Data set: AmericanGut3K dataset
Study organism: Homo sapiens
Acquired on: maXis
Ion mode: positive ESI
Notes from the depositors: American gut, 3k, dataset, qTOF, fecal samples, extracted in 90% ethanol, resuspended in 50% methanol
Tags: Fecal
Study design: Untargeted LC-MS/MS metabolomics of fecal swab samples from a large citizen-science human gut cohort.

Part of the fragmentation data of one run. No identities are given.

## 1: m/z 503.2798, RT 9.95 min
mz;I(rel)
80.9483;4
159.9765;4
165.9183;4
167.0269;3
176.0670;3
325.1372;4
333.0892;3
429.2036;4
457.2778;7
460.3719;4
461.2831;4
463.0356;5
464.9828;8
477.3954;4
501.2900;4
501.3411;11
501.4679;5
503.2836;100

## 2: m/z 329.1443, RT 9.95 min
mz;I(rel)
98.9797;14
158.9655;20
160.0356;24
191.8797;19
207.1137;20
215.8874;19
242.8556;23
259.1315;21
261.1402;23
262.9827;22
283.1498;100
284.1467;16
286.9031;25
307.9651;22
311.2442;19
327.0973;23
327.1952;22
327.3831;26

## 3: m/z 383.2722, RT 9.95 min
mz;I(rel)
80.9483;5
82.9456;9
88.0467;8
105.0328;7
184.8871;8
187.0611;7
193.1587;10
216.9244;15
339.3537;8
341.2167;6
345.2435;7
348.9886;7
364.2892;10
381.1763;8
383.2761;100

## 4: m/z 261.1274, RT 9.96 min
mz;I(rel)
90.9774;13
217.1631;4
220.1337;3
245.0539;3
259.1109;5
261.1301;100

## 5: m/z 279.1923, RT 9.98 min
mz;I(rel)
80.9508;17
90.9736;21
91.0497;26
105.0689;24
117.0697;30
155.0894;17
178.0752;24
191.0956;40
205.0926;30
216.1905;34
218.1078;37
233.1336;68
250.8373;24
261.2387;28
277.1814;34
279.1926;100

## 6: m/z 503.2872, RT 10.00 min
mz;I(rel)
125.9543;6
157.1207;6
167.9209;6
176.0351;7
188.9088;8
200.8572;8
336.9800;5
342.3059;7
344.7735;5
399.2311;12
418.9896;5
457.2836;10
462.9746;9
479.2834;5
483.1578;5
501.2598;8
501.3408;17
503.2827;100

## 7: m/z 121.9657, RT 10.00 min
mz;I(rel)
93.0703;8
98.0052;10
98.9304;6
105.0696;8
121.9661;100

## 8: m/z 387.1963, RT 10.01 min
mz;I(rel)
80.9483;4
82.9461;9
103.0383;3
218.8540;5
236.8031;5
241.1221;4
318.9919;4
341.1921;19
342.1898;3
347.0885;4
352.2045;5
371.2323;4
383.2687;3
384.2578;6
385.2165;3
385.2548;19
385.2944;11
387.2007;100

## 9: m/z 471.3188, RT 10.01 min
mz;I(rel)
80.9493;55
87.0417;72
115.0732;49
132.9897;100
161.0161;55
172.9810;58
190.9250;36
222.9071;38
224.8913;41
226.9581;62
257.2282;55
299.1215;45
423.3281;51
424.3565;72
429.2795;41
468.3873;41
469.3080;77
469.4918;36

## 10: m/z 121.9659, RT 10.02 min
mz;I(rel)
90.9426;7
98.9453;7
121.9661;100

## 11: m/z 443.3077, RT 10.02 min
mz;I(rel)
80.9468;15
87.0463;36
89.0661;25
123.0858;10
145.0886;11
216.1003;19
261.1754;13
273.0380;17
274.9329;16
276.8714;11
278.0607;11
317.0088;10
331.3113;15
342.2021;17
399.2277;18
441.2889;17
441.3234;15
443.3052;100

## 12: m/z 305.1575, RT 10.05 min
mz;I(rel)
80.9476;13
141.1307;10
264.1055;6
289.0910;6
303.0951;5
303.1669;7
305.1575;100

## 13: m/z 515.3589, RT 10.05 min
mz;I(rel)
163.9613;26
180.1101;37
184.8836;44
190.9028;100
209.0316;23
230.9720;27
295.0432;27
352.8021;27
354.8069;30
377.0939;40
377.2084;49
397.2011;37
421.1537;37
430.2375;36
465.0035;30
469.3084;33
474.9806;42
512.2837;34

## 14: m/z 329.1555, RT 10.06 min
mz;I(rel)
90.9719;8
157.0909;8
162.0126;8
162.9933;5
184.8812;4
226.0479;5
232.8895;4
234.8828;6
238.1602;9
246.9144;8
263.8896;7
265.9003;6
280.1074;7
283.1562;9
288.9731;8
327.1709;6
327.2168;8
329.1570;100

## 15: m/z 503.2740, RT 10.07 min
mz;I(rel)
101.0037;41
107.9612;40
118.9633;54
236.0648;46
265.1885;42
270.0049;36
295.1175;41
327.1924;36
359.2083;35
367.2669;46
399.2324;34
425.2825;32
432.3987;41
437.2053;41
457.2829;100
458.2889;71
501.2758;40
501.3297;66

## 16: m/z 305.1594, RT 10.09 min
mz;I(rel)
80.9483;10
113.0560;6
167.0436;4
178.0793;4
190.9086;5
231.1026;5
285.9868;5
289.1377;5
303.1390;9
305.1566;100

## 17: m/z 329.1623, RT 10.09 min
mz;I(rel)
90.9750;5
114.0903;8
158.9603;5
190.0229;5
213.1475;6
225.1111;4
312.3239;5
327.1772;5
327.2248;14
327.2560;6
329.1590;100

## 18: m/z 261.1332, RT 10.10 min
mz;I(rel)
90.9772;17
124.0864;3
148.0439;8
172.1189;4
191.0800;8
191.8986;6
238.8710;5
245.1559;6
246.9154;4
259.1096;6
261.1299;100

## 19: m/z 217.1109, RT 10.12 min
mz;I(rel)
80.9497;43
82.9468;48
90.9750;89
98.9535;68
151.9434;93
157.0333;73
174.9570;73
199.8495;100

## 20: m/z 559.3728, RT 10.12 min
mz;I(rel)
87.0436;76
88.0265;22
139.1095;19
184.8853;25
238.0741;20
336.1484;19
371.2329;17
429.2936;27
451.2372;18
470.3893;20
511.3187;18
515.3149;100
515.4318;19
516.3184;30
542.9802;19
556.3558;25
556.4362;24
557.3681;22

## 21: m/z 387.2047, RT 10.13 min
mz;I(rel)
80.9476;22
91.0523;11
140.8464;18
162.9129;13
177.1119;12
213.1066;10
221.1225;12
314.8057;10
339.9843;19
341.1949;36
342.3592;14
343.2017;12
371.2233;22
385.1817;16
385.2152;19
385.2545;100
385.2904;69
385.4513;13

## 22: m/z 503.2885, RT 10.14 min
mz;I(rel)
107.9668;6
199.1695;7
233.1712;6
243.1109;7
251.1141;6
274.9918;9
285.8238;7
286.8170;7
333.1199;8
334.9709;7
337.0747;6
357.2583;6
399.2347;10
432.9718;8
457.1639;7
457.2779;18
501.3129;8
503.2818;100

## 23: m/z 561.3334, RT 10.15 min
mz;I(rel)
190.8992;5
226.9549;12
238.9984;5
282.2731;6
310.3140;12
327.1172;7
327.2262;6
335.1580;9
381.3051;10
443.3127;5
470.3269;5
479.2268;5
504.2719;5
513.2820;6
515.3194;18
558.3362;6
559.3825;100
559.5188;45

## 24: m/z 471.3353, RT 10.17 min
mz;I(rel)
132.9862;100
134.0367;40
205.1092;70
219.0999;30
223.1265;42
239.1520;37
260.8862;44
285.8370;46
302.9397;53
343.1938;35
348.2189;53
355.9929;42
371.1643;35
450.9431;67
468.3821;32
468.4573;35
469.2578;42
469.3069;51

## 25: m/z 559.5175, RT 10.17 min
mz;I(rel)
175.0357;12
182.9643;11
199.0208;13
225.0411;14
269.0914;14
287.0110;12
296.3604;15
326.1559;11
376.0519;14
415.2389;14
420.8952;14
514.3675;11
556.3696;29
556.4220;14
557.3041;11
557.3874;19
557.4532;15
559.5131;100

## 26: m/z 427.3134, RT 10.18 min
mz;I(rel)
90.9754;100
108.9871;17
132.9858;19
158.9638;17
170.8202;18
190.8989;17
193.0138;19
213.8948;30
222.9797;17
258.9551;17
330.8704;16
345.2312;19
366.1714;15
384.9465;16
388.1535;17
425.1742;18
425.2908;31
425.3440;18

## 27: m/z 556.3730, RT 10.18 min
mz;I(rel)
90.9710;21
140.1435;25
204.1302;17
249.0525;18
293.2047;26
328.2011;25
331.0013;17
341.1162;23
373.0949;23
392.9804;17
525.1275;23
540.3473;19
541.4279;19
553.2992;25
553.3456;44
554.3860;20
554.4283;100
556.3702;51

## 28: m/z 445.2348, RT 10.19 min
mz;I(rel)
80.9486;15
90.9791;24
107.9661;11
131.0312;14
149.0246;20
162.0502;15
210.0114;13
216.9287;19
217.0896;19
265.1573;13
327.3049;10
334.9142;12
349.9836;14
376.9460;12
399.2284;12
420.8381;13
443.2898;100
443.3408;28

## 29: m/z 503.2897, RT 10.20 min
mz;I(rel)
141.9906;4
165.9263;9
175.1295;4
198.0162;5
200.0621;4
222.2318;5
298.9587;4
322.9908;5
334.8940;4
335.0045;4
359.0909;6
387.1687;4
389.3172;4
399.2328;7
400.2492;6
457.2776;8
501.3362;13
503.2846;100

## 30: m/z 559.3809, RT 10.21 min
mz;I(rel)
107.9647;5
203.1330;9
206.1316;8
223.8763;4
331.1888;5
353.2215;5
393.7866;5
411.2823;5
436.9492;6
446.9878;5
490.1604;4
515.3377;10
516.2899;5
517.0184;5
536.8745;5
557.3818;15
557.4919;6
559.3828;100

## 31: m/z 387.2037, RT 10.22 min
mz;I(rel)
89.0633;3
132.9853;3
133.0844;4
198.0769;3
213.0117;2
216.9294;7
218.9202;6
258.0918;3
318.9937;4
319.9991;3
338.8798;3
341.1928;11
371.2124;2
383.1494;3
385.0461;4
385.2552;33
385.2891;14
387.2003;100

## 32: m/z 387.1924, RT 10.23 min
mz;I(rel)
90.9783;15
122.0777;13
135.9711;9
180.8804;15
188.9559;17
206.1048;11
216.9181;10
252.9711;23
283.1423;11
283.1805;17
304.9821;15
316.0088;9
319.1801;9
341.0940;18
341.1958;53
343.2013;9
385.2563;100
385.2870;40

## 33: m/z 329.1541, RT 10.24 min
mz;I(rel)
85.1045;7
90.9773;14
91.9819;10
115.9587;6
158.9660;33
194.0255;8
230.8900;6
231.2058;5
259.1229;9
263.8913;10
271.1103;5
283.1539;10
285.1690;6
286.9922;5
327.1353;7
327.2115;7
327.3767;9
329.1570;100

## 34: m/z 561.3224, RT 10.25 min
mz;I(rel)
132.9931;6
158.9855;6
169.0843;5
177.1146;6
210.1555;6
228.9948;6
258.8040;5
282.2778;8
286.9021;5
310.3071;7
320.9804;8
330.8594;6
412.2730;6
515.3076;6
532.1265;6
559.3791;100
559.5142;53
561.3257;90

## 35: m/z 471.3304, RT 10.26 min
mz;I(rel)
200.9604;5
233.1420;4
252.2434;4
261.9008;5
304.9671;4
337.9994;4
352.8107;4
362.9442;5
386.9816;4
423.3236;4
428.2454;4
429.8532;4
453.3057;4
468.4164;6
469.3127;8
469.3609;4
469.5529;4
471.3279;100

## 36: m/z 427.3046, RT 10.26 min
mz;I(rel)
82.9480;7
90.9760;20
90.9946;7
173.0518;5
190.9732;5
203.0675;6
205.0474;4
215.0736;7
315.0688;4
346.9683;6
361.8222;4
363.2183;5
391.7177;6
394.1684;8
409.3041;3
425.1858;4
425.2183;9
427.3043;100

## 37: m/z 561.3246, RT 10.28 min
mz;I(rel)
90.9810;8
175.9536;8
226.9550;7
242.2951;8
282.2868;8
301.0015;7
310.3073;20
326.8835;11
399.2348;10
423.1381;7
457.2805;8
473.2545;9
515.3257;21
519.0510;7
559.1442;8
559.3818;100
559.5154;83
561.3260;93

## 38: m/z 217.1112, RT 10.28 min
mz;I(rel)
80.9475;100
90.9774;30
132.9852;15
151.9453;14
160.8398;18
169.9552;24
170.9613;21
174.9517;13
176.9520;14
181.9850;12

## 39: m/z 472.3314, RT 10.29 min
mz;I(rel)
93.0730;31
107.9709;22
115.9609;13
132.9870;15
138.8867;22
185.8861;20
266.8493;14
288.1672;16
294.2571;11
308.7978;13
344.0038;11
361.7961;13
411.2008;22
412.2275;11
425.3293;14
425.9832;11
433.0205;20
472.3333;100

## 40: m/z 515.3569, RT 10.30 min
mz;I(rel)
82.9451;6
90.9759;5
129.0779;4
226.9509;4
294.8890;5
300.9215;4
381.8165;4
393.2362;7
398.9907;5
400.7218;4
411.2671;4
467.3625;4
469.3447;7
512.2965;5
512.3827;4
513.2313;4
513.3835;10
515.3510;100

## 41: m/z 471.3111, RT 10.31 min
mz;I(rel)
151.1102;38
204.0389;49
243.9345;45
276.8519;57
288.9436;45
311.1320;66
336.9854;42
372.9642;47
402.9692;100
409.1869;57
417.2852;62
423.3380;43
426.2761;42
429.9547;62
468.3698;42
469.0504;49
469.3159;89
469.3762;43

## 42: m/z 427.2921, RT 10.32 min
mz;I(rel)
82.9418;13
90.9768;100
122.9785;13
123.0362;13
218.0169;9
340.0961;16
346.9881;18
370.9716;17
393.3208;18
404.9425;13
425.0175;16
425.2589;9

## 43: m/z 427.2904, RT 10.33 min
mz;I(rel)
82.9443;23
90.9782;100
124.0860;26
129.9868;18
162.9957;44
216.9225;23
226.9536;20
294.9810;35
321.1367;19
357.1450;18
368.0437;19
382.3107;19
386.9811;28
402.9785;20
409.3275;17
425.1720;19
425.2952;28
425.3612;18

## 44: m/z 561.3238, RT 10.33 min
mz;I(rel)
104.9926;6
158.9685;10
160.0357;6
210.2531;7
238.1569;7
258.0912;7
263.9520;6
282.2793;10
326.8844;8
354.9636;6
457.2751;6
500.8569;6
558.3740;11
559.0114;8
559.3141;8
559.3786;100
559.5176;82
561.3289;75

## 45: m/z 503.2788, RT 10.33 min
mz;I(rel)
89.0557;6
90.9802;8
140.9724;5
177.0179;10
206.1974;6
247.1656;5
248.8533;9
293.1409;7
299.1379;5
387.2426;6
399.2499;5
400.2519;5
447.1580;6
457.2753;14
458.2830;7
464.9960;6
501.3430;12
503.2825;100

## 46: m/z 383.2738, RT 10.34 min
mz;I(rel)
83.0476;6
87.0426;8
88.0477;8
90.9755;7
107.9737;13
128.1102;7
196.1286;6
199.0428;9
203.1257;8
211.1261;7
216.9293;21
218.9175;8
247.9786;8
277.1452;8
299.1127;9
312.9722;7
360.8927;9
383.2742;100

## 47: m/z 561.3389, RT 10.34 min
mz;I(rel)
80.9543;8
90.9778;8
115.9626;5
145.0840;5
310.3094;17
357.2079;5
374.2648;6
399.2293;8
495.8299;7
506.2700;6
515.3149;16
516.3287;10
517.0114;5
518.8195;6
557.5443;7
559.1616;7
559.3831;100
559.5173;83

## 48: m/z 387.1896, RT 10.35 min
mz;I(rel)
122.9690;12
145.1029;16
174.1172;14
177.1199;14
197.0896;16
217.0856;10
268.8579;10
283.1616;25
295.1834;16
318.1306;11
321.1470;10
341.2032;41
343.9556;13
346.9933;12
357.2453;12
360.7188;11
385.2575;100
385.2984;41

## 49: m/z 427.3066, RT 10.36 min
mz;I(rel)
80.9475;27
90.9746;100
110.0989;34
163.0010;42
203.1447;38
258.8947;29
258.9556;20
263.2729;24
288.9977;21
300.1479;21
365.0056;23
380.3018;29
403.9623;23
409.3017;29
424.4892;21
425.1616;36
425.2531;32
425.2812;36

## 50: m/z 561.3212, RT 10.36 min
mz;I(rel)
87.0445;5
186.9562;3
222.9678;3
224.1032;4
226.0473;4
226.9488;12
263.0881;4
282.2787;6
338.9902;4
395.2165;5
434.1549;4
469.3188;4
494.9982;3
558.4076;3
559.3815;64
559.4664;5
559.5167;47
561.3274;100

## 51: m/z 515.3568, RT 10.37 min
mz;I(rel)
132.9884;6
175.0275;5
178.9720;5
195.0049;4
218.9198;4
228.1963;4
286.9828;6
288.8403;4
349.1837;6
399.1540;6
455.0035;5
489.8002;5
492.8564;4
495.3678;6
496.3963;4
512.4004;5
513.4030;7
515.3555;100

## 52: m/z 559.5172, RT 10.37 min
mz;I(rel)
80.9494;5
158.9640;5
219.0410;5
235.1690;7
271.2497;5
330.8431;6
339.2134;5
371.0973;5
373.0886;6
394.9723;5
457.2726;5
505.3946;5
513.3837;5
515.3220;14
556.3844;9
556.4423;6
557.3764;13
559.5226;100

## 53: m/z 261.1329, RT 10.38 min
mz;I(rel)
203.0278;8
205.1455;9
220.8717;5
229.1483;5
252.9080;9
261.1298;100

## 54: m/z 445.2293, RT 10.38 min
mz;I(rel)
80.9494;25
175.0350;15
206.8898;14
216.9210;26
263.0535;14
274.1594;16
275.1138;20
315.2005;19
330.0229;15
352.9602;16
367.2900;14
378.1993;14
378.9992;16
399.2335;23
400.2291;18
405.8140;15
443.2972;75
443.3336;100

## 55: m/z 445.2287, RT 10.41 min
mz;I(rel)
184.8896;21
211.0594;22
232.9754;21
243.0965;20
243.9443;22
248.0616;20
249.1343;20
250.0532;32
308.9560;23
341.1949;31
384.9513;19
399.2459;19
400.2245;27
402.2240;19
404.8115;24
442.3271;22
443.3029;97
443.3354;100

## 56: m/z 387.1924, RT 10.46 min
mz;I(rel)
117.9588;12
133.0893;15
149.0000;14
158.9622;9
185.8878;8
190.8996;17
195.9778;16
216.9295;10
218.9234;9
220.9283;10
223.0607;10
320.8729;11
324.3258;9
372.2275;9
385.1635;13
385.2016;9
385.2559;100
385.2895;58

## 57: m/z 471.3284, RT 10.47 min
mz;I(rel)
82.9470;6
86.1056;6
132.9886;7
172.9828;10
236.9897;5
249.9993;6
263.1268;7
333.9735;7
334.9726;7
337.2369;5
386.9738;7
402.9361;5
423.3234;6
424.3311;14
427.2646;5
429.9670;7
469.1968;5
471.3240;100

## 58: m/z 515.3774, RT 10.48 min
mz;I(rel)
107.9672;98
122.1590;78
155.0141;100
159.0081;50
172.9725;59
191.0031;59
258.9404;57
281.3015;63
349.1893;46
355.1430;85
396.9947;50
431.1543;65
453.9789;63
468.9896;57
473.2626;46
489.8065;54
512.5068;89
513.3721;74

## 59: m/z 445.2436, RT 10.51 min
mz;I(rel)
175.0383;7
175.1079;7
184.8860;4
268.8706;4
273.0719;5
288.1374;7
306.9202;7
329.2441;4
330.9514;5
345.9330;6
366.1769;5
392.7080;5
397.9914;6
399.2306;15
403.2101;4
427.9067;5
443.3317;22
445.2382;100
